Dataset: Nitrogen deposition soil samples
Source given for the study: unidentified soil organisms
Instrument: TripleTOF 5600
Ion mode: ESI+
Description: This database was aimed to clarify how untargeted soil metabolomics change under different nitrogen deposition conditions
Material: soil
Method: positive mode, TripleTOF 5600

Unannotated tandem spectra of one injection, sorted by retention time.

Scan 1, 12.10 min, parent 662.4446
x: [71.0872,73.0262,133.0882,278.2707,395.1915,644.4773,662.4459]
height: [7,3,19,10,18,5,100]

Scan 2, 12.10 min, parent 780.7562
x: [83.0887,364.3547,364.3763,381.3915,645.6312,663.6372,663.6581,681.5944,681.6250,681.6582,723.5909,723.6134]
height: [3,3,3,9,100,7,5,7,8,47,9,12]

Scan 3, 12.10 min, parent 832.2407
x: [147.0649,207.0323,221.0850,266.9977,281.0511,295.1025,326.9676,341.0178,355.0692,400.9789,415.0379,429.0871,503.1071,577.1268,832.2364]
height: [4,4,14,6,23,3,3,9,72,2,7,9,7,2,100]

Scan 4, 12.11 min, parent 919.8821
x: [338.3484,355.3681,381.3833,619.6096,901.8300,901.8804,919.8942]
height: [3,8,8,100,5,7,36]

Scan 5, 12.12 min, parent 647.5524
x: [94.0607,100.1083,339.2414,360.3260,364.3735,381.2827,381.3821,383.3997,383.4288,402.3746,444.4185,444.4433,647.5522]
height: [4,8,7,67,7,22,20,14,2,51,86,6,100]

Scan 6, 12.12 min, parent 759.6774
x: [74.0978,281.0507,355.0756,384.3279,385.3304,400.3252,401.3590,415.3942,505.0898,662.6214,664.5972,665.5933,666.6016,668.5946,668.6453,680.6049,686.6485,696.6345,696.6641,700.6190,701.6125,701.6409]
height: [20,14,9,32,19,11,21,12,15,10,25,100,10,17,10,10,10,19,23,19,42,14]

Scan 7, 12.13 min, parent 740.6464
x: [100.1126,364.3605,381.3841,467.3747,645.6266,663.6381,681.6475]
height: [3,7,26,4,100,30,78]

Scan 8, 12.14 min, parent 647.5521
x: [100.1114,133.0940,257.1336,297.1926,360.3238,366.3789,381.2760,381.2896,381.3804,381.3950,382.3999,383.3966,402.3723,444.4229,445.4163,605.5005,629.6230,630.4420,647.5558]
height: [4,3,2,3,56,2,2,8,4,2,2,15,42,72,3,3,2,5,100]

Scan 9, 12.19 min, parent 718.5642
x: [355.3012,384.3271,401.3535,665.5972,683.6077,701.6175,718.5594]
height: [4,41,33,100,23,49,8]

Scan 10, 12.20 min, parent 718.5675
x: [355.3008,367.3008,384.3272,401.3531,665.5976,683.6067,701.6190,718.5597]
height: [4,2,40,35,100,23,51,7]

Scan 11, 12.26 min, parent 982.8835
x: [384.3267,384.3598,386.3386,399.3322,401.3554,403.3736,431.1081,639.5714,639.6007,663.5504,663.5853,665.5950,667.6121,683.6118,723.6201,923.8528,923.8806,946.8868,947.8561,964.8564,965.8599,965.9645]
height: [16,4,4,4,21,2,2,8,2,2,3,75,9,14,4,9,3,4,25,3,100,2]

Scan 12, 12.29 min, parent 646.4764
x: [80.0512,100.1082,127.1499,133.0626,133.0842,251.1015,629.4282,629.4537]
height: [39,43,37,62,100,52,54,82]
